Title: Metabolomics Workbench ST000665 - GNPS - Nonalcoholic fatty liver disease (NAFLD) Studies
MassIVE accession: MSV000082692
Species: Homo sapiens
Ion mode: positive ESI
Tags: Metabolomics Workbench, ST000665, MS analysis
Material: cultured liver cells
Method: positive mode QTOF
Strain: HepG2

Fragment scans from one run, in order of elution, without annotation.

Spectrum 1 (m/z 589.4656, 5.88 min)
|mz|rel_int|
|:-:|:-:|
|572.452|7|
|554.454|20|
|554.430|30|
|59.063|100|

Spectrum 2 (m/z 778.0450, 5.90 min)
|mz|rel_int|
|:-:|:-:|
|758.564|14|
|757.556|24|
|756.572|8|
|725.549|8|
|720.547|7|
|719.544|100|
|719.458|34|
|719.414|4|
|595.478|27|
|592.537|8|
|577.526|18|
|573.478|11|
|184.073|41|

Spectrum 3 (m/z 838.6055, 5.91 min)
|mz|rel_int|
|:-:|:-:|
|780.554|100|
|653.541|19|
|184.074|14|

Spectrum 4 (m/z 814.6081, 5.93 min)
|mz|rel_int|
|:-:|:-:|
|756.551|100|
|629.540|28|
|628.536|6|
|184.073|16|

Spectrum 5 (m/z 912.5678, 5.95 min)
|mz|rel_int|
|:-:|:-:|
|912.568|25|
|718.537|100|
|184.073|12|

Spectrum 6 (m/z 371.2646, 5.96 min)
|mz|rel_int|
|:-:|:-:|
|371.265|100|
|362.260|36|
|355.070|5|
|354.374|4|
|353.401|6|
|294.220|3|
|268.258|8|
|264.266|18|
|222.022|8|
|195.036|22|
|180.958|5|
|162.947|33|
|118.922|8|
|116.969|15|

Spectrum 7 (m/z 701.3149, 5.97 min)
|mz|rel_int|
|:-:|:-:|
|589.524|6|
|560.477|34|
|559.464|5|
|184.073|100|

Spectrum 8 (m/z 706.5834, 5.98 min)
|mz|rel_int|
|:-:|:-:|
|706.579|100|
|187.081|2|
|186.078|12|
|185.077|15|
|184.074|40|

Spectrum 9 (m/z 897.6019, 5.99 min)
|mz|rel_int|
|:-:|:-:|
|897.600|18|
|703.574|100|
|184.073|21|

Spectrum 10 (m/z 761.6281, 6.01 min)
|mz|rel_int|
|:-:|:-:|
|703.573|100|
|184.074|32|

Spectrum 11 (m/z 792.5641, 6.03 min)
|mz|rel_int|
|:-:|:-:|
|775.549|9|
|734.553|5|
|603.534|100|
|184.073|21|

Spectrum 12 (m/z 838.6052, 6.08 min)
|mz|rel_int|
|:-:|:-:|
|780.551|100|
|653.547|76|
|604.535|6|
|184.073|16|

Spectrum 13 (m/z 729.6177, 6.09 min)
|mz|rel_int|
|:-:|:-:|
|670.448|31|
|546.456|19|
|524.477|9|
|184.074|100|
|146.981|5|

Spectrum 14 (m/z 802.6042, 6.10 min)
|mz|rel_int|
|:-:|:-:|
|802.593|34|
|744.551|100|
|184.073|18|

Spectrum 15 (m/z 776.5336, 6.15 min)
|mz|rel_int|
|:-:|:-:|
|718.541|31|
|635.502|100|
|591.535|36|
|184.074|17|

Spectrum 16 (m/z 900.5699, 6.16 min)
|mz|rel_int|
|:-:|:-:|
|900.563|24|
|732.554|11|
|706.536|100|
|184.074|13|

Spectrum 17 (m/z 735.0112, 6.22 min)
|mz|rel_int|
|:-:|:-:|
|186.078|17|
|185.076|36|
|184.073|100|
|125.000|5|

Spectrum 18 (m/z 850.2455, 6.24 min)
|mz|rel_int|
|:-:|:-:|
|850.247|100|
|815.212|11|
|577.129|6|
|503.105|7|
|445.119|23|
|429.087|18|
|371.103|33|
|355.070|58|
|341.017|15|
|297.081|5|
|281.053|14|
|267.003|8|
|223.064|4|
|184.073|6|

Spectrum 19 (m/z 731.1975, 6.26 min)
|mz|rel_int|
|:-:|:-:|
|729.586|7|
|729.204|5|
|728.583|6|
|185.078|11|
|184.073|100|

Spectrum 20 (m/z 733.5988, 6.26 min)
|mz|rel_int|
|:-:|:-:|
|731.207|18|
|604.537|4|
|497.342|5|
|185.075|40|
|184.963|7|
|184.852|5|
|184.073|100|
|125.000|11|
|86.098|5|

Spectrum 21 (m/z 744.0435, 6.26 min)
|mz|rel_int|
|:-:|:-:|
|744.044|18|
|733.558|85|
|732.553|100|
|696.464|11|
|695.470|12|
|572.475|8|
|571.464|12|
|550.486|5|
|476.313|5|
|185.075|6|
|184.073|99|

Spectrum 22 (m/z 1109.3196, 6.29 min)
|mz|rel_int|
|:-:|:-:|
|1109.313|20|
|758.561|4|
|755.539|7|
|754.533|79|
|733.566|9|
|732.552|100|
|720.553|9|
|695.450|5|
|184.073|10|

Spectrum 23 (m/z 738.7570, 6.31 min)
|mz|rel_int|
|:-:|:-:|
|734.559|5|
|721.545|11|
|695.437|10|
|683.449|6|
|679.487|11|
|597.490|100|
|482.315|16|
|313.279|5|
|311.259|5|
|187.077|5|
|186.077|13|
|185.073|9|
|184.073|34|
|135.121|5|

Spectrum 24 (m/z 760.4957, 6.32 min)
|mz|rel_int|
|:-:|:-:|
|758.131|9|
|186.078|23|
|185.076|49|
|184.073|100|
|125.000|5|

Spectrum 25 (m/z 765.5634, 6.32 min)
|mz|rel_int|
|:-:|:-:|
|624.504|100|
|623.502|10|
|580.536|5|

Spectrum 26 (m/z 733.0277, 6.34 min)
|mz|rel_int|
|:-:|:-:|
|185.076|8|
|184.073|100|
|125.000|9|
|86.098|4|

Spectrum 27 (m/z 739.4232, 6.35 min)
|mz|rel_int|
|:-:|:-:|
|733.572|25|
|732.558|19|
|680.503|100|
|616.491|6|
|599.491|21|
|598.510|21|
|598.486|65|
|556.502|60|
|550.511|10|
|314.277|6|
|313.289|6|
|185.080|27|
|184.073|55|
|125.000|10|

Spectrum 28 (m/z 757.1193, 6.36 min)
|mz|rel_int|
|:-:|:-:|
|755.538|36|
|754.531|46|
|733.557|35|
|732.551|42|
|722.478|4|
|721.477|6|
|696.455|5|
|695.457|6|
|597.484|6|
|575.501|4|
|571.468|5|
|185.076|7|
|184.073|100|

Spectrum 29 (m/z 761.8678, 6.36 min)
|mz|rel_int|
|:-:|:-:|
|759.136|6|
|187.080|4|
|186.078|33|
|185.076|44|
|184.073|100|

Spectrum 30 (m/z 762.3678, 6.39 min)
|mz|rel_int|
|:-:|:-:|
|760.577|5|
|759.574|8|
|758.566|8|
|747.581|7|
|719.465|6|
|621.485|12|
|577.519|48|
|187.079|9|
|186.078|47|
|185.077|46|
|184.073|100|

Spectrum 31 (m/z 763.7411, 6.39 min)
|mz|rel_int|
|:-:|:-:|
|759.567|12|
|758.571|21|
|746.566|11|
|720.468|14|
|705.593|6|
|623.503|46|
|622.489|30|
|578.523|100|
|577.515|10|
|188.083|5|
|187.080|14|
|186.078|50|
|185.077|34|
|184.074|85|

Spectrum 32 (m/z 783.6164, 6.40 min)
|mz|rel_int|
|:-:|:-:|
|781.056|10|
|185.076|33|
|184.074|100|
|125.000|5|

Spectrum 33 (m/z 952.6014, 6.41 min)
|mz|rel_int|
|:-:|:-:|
|952.597|20|
|758.568|100|
|184.073|10|

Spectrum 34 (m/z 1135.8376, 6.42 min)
|mz|rel_int|
|:-:|:-:|
|782.555|8|
|781.558|29|
|780.543|59|
|759.572|45|
|758.568|100|
|755.537|11|
|754.528|21|
|746.561|12|
|733.555|25|
|732.555|44|
|722.480|7|
|721.474|6|
|720.548|9|
|184.074|15|

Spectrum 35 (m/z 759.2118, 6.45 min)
|mz|rel_int|
|:-:|:-:|
|757.136|8|
|185.076|22|
|184.963|5|
|184.073|100|
|125.000|9|
|86.098|4|

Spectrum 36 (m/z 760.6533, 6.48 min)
|mz|rel_int|
|:-:|:-:|
|758.136|11|
|186.078|28|
|185.076|56|
|184.073|100|
|125.000|6|

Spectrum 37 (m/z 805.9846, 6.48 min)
|mz|rel_int|
|:-:|:-:|
|786.593|11|
|785.584|29|
|784.580|19|
|760.565|4|
|747.573|100|
|747.486|5|
|746.560|5|
|623.501|6|
|622.496|5|
|185.077|7|
|184.073|87|

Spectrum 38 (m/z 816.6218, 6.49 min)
|mz|rel_int|
|:-:|:-:|
|816.615|17|
|758.569|100|
|631.563|11|
|184.073|15|

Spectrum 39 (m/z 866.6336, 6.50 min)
|mz|rel_int|
|:-:|:-:|
|866.637|18|
|808.585|100|
|184.072|12|

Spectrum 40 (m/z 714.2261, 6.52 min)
|mz|rel_int|
|:-:|:-:|
|696.574|48|
|599.500|12|
|573.484|100|
|563.503|4|
|534.521|24|
|313.271|4|
|278.290|7|
|264.268|10|
|250.253|4|
|184.075|5|

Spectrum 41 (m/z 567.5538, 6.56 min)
|mz|rel_int|
|:-:|:-:|
|567.557|100|
|565.702|1|
|532.450|10|
|509.506|5|
|326.280|1|
|313.281|2|
|312.263|15|
|311.258|13|
|298.245|3|
|297.244|2|
|296.224|2|
|295.225|2|
|282.281|2|
|59.062|16|

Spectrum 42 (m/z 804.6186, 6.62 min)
|mz|rel_int|
|:-:|:-:|
|746.570|100|
|663.535|9|
|619.565|5|
|184.073|17|

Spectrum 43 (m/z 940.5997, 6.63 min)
|mz|rel_int|
|:-:|:-:|
|940.595|26|
|746.569|100|
|184.074|11|

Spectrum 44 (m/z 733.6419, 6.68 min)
|mz|rel_int|
|:-:|:-:|
|731.216|5|
|592.528|4|
|186.078|4|
|185.078|28|
|184.074|100|

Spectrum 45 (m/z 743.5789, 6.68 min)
|mz|rel_int|
|:-:|:-:|
|602.521|100|
|601.518|11|

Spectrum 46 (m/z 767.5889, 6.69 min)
|mz|rel_int|
|:-:|:-:|
|626.520|100|
|625.519|13|
|342.309|5|
|341.306|5|

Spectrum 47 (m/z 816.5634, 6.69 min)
|mz|rel_int|
|:-:|:-:|
|758.568|100|
|675.533|40|
|631.564|41|
|184.074|20|

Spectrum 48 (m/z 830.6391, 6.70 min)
|mz|rel_int|
|:-:|:-:|
|830.632|14|
|772.584|100|
|184.074|15|

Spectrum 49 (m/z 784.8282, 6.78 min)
|mz|rel_int|
|:-:|:-:|
|782.069|13|
|496.339|5|
|184.963|6|
|184.073|100|
|125.000|10|
|86.098|4|

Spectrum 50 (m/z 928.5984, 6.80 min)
|mz|rel_int|
|:-:|:-:|
|928.592|18|
|810.591|5|
|734.567|100|
|184.073|16|

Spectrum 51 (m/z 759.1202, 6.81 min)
|mz|rel_int|
|:-:|:-:|
|757.556|5|
|185.076|8|
|184.073|100|

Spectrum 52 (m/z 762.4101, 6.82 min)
|mz|rel_int|
|:-:|:-:|
|760.147|10|
|186.078|24|
|185.076|49|
|184.074|100|
|125.000|7|

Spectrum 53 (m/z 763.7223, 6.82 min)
|mz|rel_int|
|:-:|:-:|
|761.137|8|
|187.081|6|
|186.078|39|
|185.077|52|
|184.073|100|

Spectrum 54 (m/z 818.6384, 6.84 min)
|mz|rel_int|
|:-:|:-:|
|818.634|19|
|760.585|100|
|677.549|7|
|184.073|16|

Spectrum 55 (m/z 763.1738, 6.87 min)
|mz|rel_int|
|:-:|:-:|
|760.584|4|
|186.078|18|
|185.076|34|
|184.073|100|
|125.000|4|

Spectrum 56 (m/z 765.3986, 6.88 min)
|mz|rel_int|
|:-:|:-:|
|763.139|4|
|760.584|24|
|750.589|4|
|748.595|18|
|722.506|6|
|722.476|12|
|624.506|34|
|580.540|36|
|579.530|7|
|188.084|5|
|187.081|23|
|186.078|50|
|185.076|42|
|184.073|100|

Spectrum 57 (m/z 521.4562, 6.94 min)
|mz|rel_int|
|:-:|:-:|
|521.457|100|
|503.500|6|
|491.499|2|
|283.282|5|
|282.280|4|
|265.272|36|
|264.269|23|
|253.272|4|
|252.266|3|
|237.227|1|
|135.119|1|

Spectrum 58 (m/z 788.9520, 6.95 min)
|mz|rel_int|
|:-:|:-:|
|786.078|8|
|186.079|20|
|185.077|46|
|184.074|100|
|125.001|6|

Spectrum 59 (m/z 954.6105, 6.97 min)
|mz|rel_int|
|:-:|:-:|
|954.612|23|
|760.584|100|
|184.074|10|

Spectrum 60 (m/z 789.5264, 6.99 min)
|mz|rel_int|
|:-:|:-:|
|787.080|7|
|186.078|29|
|185.077|42|
|184.074|100|

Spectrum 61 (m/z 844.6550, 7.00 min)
|mz|rel_int|
|:-:|:-:|
|844.650|15|
|786.598|100|
|184.073|13|

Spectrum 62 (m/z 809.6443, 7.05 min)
|mz|rel_int|
|:-:|:-:|
|786.598|5|
|750.510|94|
|749.508|10|
|626.519|73|
|625.520|14|
|604.539|15|
|603.532|13|
|184.073|100|
|146.980|10|

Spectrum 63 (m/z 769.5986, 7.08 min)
|mz|rel_int|
|:-:|:-:|
|630.180|6|
|628.535|100|
|627.533|31|
|342.308|16|
|341.305|17|

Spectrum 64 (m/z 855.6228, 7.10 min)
|mz|rel_int|
|:-:|:-:|
|855.622|11|
|768.554|100|
|627.533|98|
|341.307|6|

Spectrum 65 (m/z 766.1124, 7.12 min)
|mz|rel_int|
|:-:|:-:|
|746.555|5|
|745.560|8|
|744.578|5|
|723.493|30|
|627.540|10|
|625.515|100|
|624.503|4|
|604.531|8|
|603.537|16|
|580.547|4|
|580.532|6|
|339.287|6|
|184.073|10|
|164.008|9|

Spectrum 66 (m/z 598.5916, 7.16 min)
|mz|rel_int|
|:-:|:-:|
|598.588|100|
|553.547|6|
|553.525|5|
|537.533|14|
|535.530|29|
|517.517|4|
|299.310|3|
|284.290|3|
|282.278|6|
|281.291|5|
|265.262|4|
|264.275|10|
|253.277|3|
|59.062|24|

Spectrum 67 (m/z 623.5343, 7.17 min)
|mz|rel_int|
|:-:|:-:|
|623.533|100|
|605.603|7|
|59.063|43|

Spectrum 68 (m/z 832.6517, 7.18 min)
|mz|rel_int|
|:-:|:-:|
|774.598|100|
|773.510|4|
|184.073|17|

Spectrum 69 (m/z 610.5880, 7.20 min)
|mz|rel_int|
|:-:|:-:|
|610.586|100|
|593.505|9|
|575.495|37|
|552.540|2|
|534.528|8|
|339.281|9|
|338.275|13|
|337.276|7|
|313.264|9|
|312.261|18|
|311.256|9|
|264.268|3|
|59.062|40|

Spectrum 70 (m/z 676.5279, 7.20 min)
|mz|rel_int|
|:-:|:-:|
|676.524|100|
|641.530|2|
|535.506|18|
|436.286|3|
|364.261|23|
|313.274|55|
|285.245|4|
|266.280|2|

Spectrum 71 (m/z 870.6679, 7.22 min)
|mz|rel_int|
|:-:|:-:|
|870.667|20|
|812.616|100|
|184.072|11|

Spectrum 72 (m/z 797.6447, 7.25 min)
|mz|rel_int|
|:-:|:-:|
|786.601|12|
|782.574|6|
|760.584|5|
|738.507|52|
|737.486|4|
|656.563|100|
|655.563|14|
|654.553|11|
|614.518|28|
|592.538|12|
|185.077|4|
|184.073|69|
|146.980|5|

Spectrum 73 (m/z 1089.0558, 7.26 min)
|mz|rel_int|
|:-:|:-:|
|1089.060|35|
|552.534|12|
|537.534|100|
|534.524|28|

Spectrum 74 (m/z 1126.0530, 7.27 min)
|mz|rel_int|
|:-:|:-:|
|1126.037|72|
|786.599|96|
|574.515|100|
|560.524|5|
|559.521|5|

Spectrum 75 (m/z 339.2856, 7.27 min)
|mz|rel_int|
|:-:|:-:|
|339.288|100|
|256.963|10|
|227.092|2|
|219.055|3|
|219.017|10|
|195.035|2|
|159.006|1|
|158.996|9|
|121.103|2|
|98.976|9|
|95.083|1|
|83.088|6|
|69.075|1|
|57.072|3|

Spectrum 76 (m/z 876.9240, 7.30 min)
|mz|rel_int|
|:-:|:-:|
|876.921|100|
|603.528|4|
|577.523|9|
|537.539|11|
|340.395|92|

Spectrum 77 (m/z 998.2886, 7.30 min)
|mz|rel_int|
|:-:|:-:|
|998.283|100|
|963.245|7|
|725.151|1|
|519.145|3|
|503.108|7|
|445.121|12|
|429.089|10|
|371.100|18|
|359.024|1|
|355.072|17|
|341.021|4|
|297.084|2|
|281.051|5|
|267.002|2|

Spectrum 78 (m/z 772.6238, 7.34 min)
|mz|rel_int|
|:-:|:-:|
|631.555|100|
|630.553|14|
|629.551|9|
|184.073|12|

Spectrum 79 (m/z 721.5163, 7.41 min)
|mz|rel_int|
|:-:|:-:|
|580.537|100|
|579.534|11|

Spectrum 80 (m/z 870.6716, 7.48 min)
|mz|rel_int|
|:-:|:-:|
|870.668|19|
|812.615|100|
|184.074|11|

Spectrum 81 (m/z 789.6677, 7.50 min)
|mz|rel_int|
|:-:|:-:|
|787.088|18|
|525.374|4|
|185.076|37|
|184.964|6|
|184.074|100|
|125.001|9|

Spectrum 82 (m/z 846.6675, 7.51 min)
|mz|rel_int|
|:-:|:-:|
|846.664|15|
|788.613|100|
|705.579|7|
|184.074|13|

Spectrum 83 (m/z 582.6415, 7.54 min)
|mz|rel_int|
|:-:|:-:|
|565.561|14|
|565.494|7|
|565.483|11|
|547.471|100|
|371.047|9|
|339.291|19|
|326.306|12|
|313.276|68|
|311.260|96|
|309.258|12|
|309.247|8|
|298.279|6|
|270.241|7|
|264.279|16|

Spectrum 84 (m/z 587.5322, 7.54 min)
|mz|rel_int|
|:-:|:-:|
|587.536|37|
|570.508|9|
|552.499|100|
|551.493|6|
|550.491|6|
|341.298|4|
|316.284|14|
|315.281|27|
|314.275|34|
|313.268|29|
|312.262|15|
|311.259|7|

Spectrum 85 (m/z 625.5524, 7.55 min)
|mz|rel_int|
|:-:|:-:|
|625.548|100|
|608.572|5|
|608.535|3|
|590.513|6|
|575.498|9|
|548.464|2|
|339.289|16|
|326.304|6|
|311.258|14|
|265.251|3|
|59.063|62|

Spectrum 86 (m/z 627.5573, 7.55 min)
|mz|rel_int|
|:-:|:-:|
|627.556|100|
|550.493|3|
|549.476|7|
|341.314|10|
|340.304|9|
|316.216|1|
|313.278|5|
|312.258|4|
|311.265|4|
|311.245|3|
|60.068|7|
|60.059|2|
|59.063|30|

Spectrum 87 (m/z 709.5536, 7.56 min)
|mz|rel_int|
|:-:|:-:|
|709.552|100|
|700.935|19|
|649.485|17|
|649.449|6|
|631.464|8|
|506.363|11|
|506.336|5|
|504.337|15|
|409.300|7|
|386.276|6|
|364.290|16|
|363.295|15|
|321.207|12|
|293.188|8|

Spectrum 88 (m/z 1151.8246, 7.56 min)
|mz|rel_int|
|:-:|:-:|
|1134.784|15|
|1116.773|10|
|630.615|8|
|585.528|96|
|584.524|100|
|568.501|14|
|567.498|14|
|550.491|68|
|549.486|71|
|339.291|4|
|314.278|21|
|313.274|58|
|312.261|13|
|311.258|30|

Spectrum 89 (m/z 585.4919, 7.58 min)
|mz|rel_int|
|:-:|:-:|
|568.501|11|
|550.489|100|
|549.486|5|
|340.293|7|
|339.290|5|
|314.277|84|
|313.274|79|
|312.262|53|
|311.258|46|
|286.246|6|
|285.243|7|

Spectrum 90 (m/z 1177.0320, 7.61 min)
|mz|rel_int|
|:-:|:-:|
|1177.029|14|
|610.538|100|
|593.513|19|
|584.524|40|
|575.502|56|
|567.497|6|
|549.487|29|
|339.290|32|
|313.273|22|
|311.258|34|

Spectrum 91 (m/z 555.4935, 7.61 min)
|mz|rel_int|
|:-:|:-:|
|537.526|7|
|537.497|100|
|537.468|12|
|497.277|7|
|327.285|82|
|313.282|48|
|299.260|27|
|285.249|29|
|282.243|10|
|83.088|4|
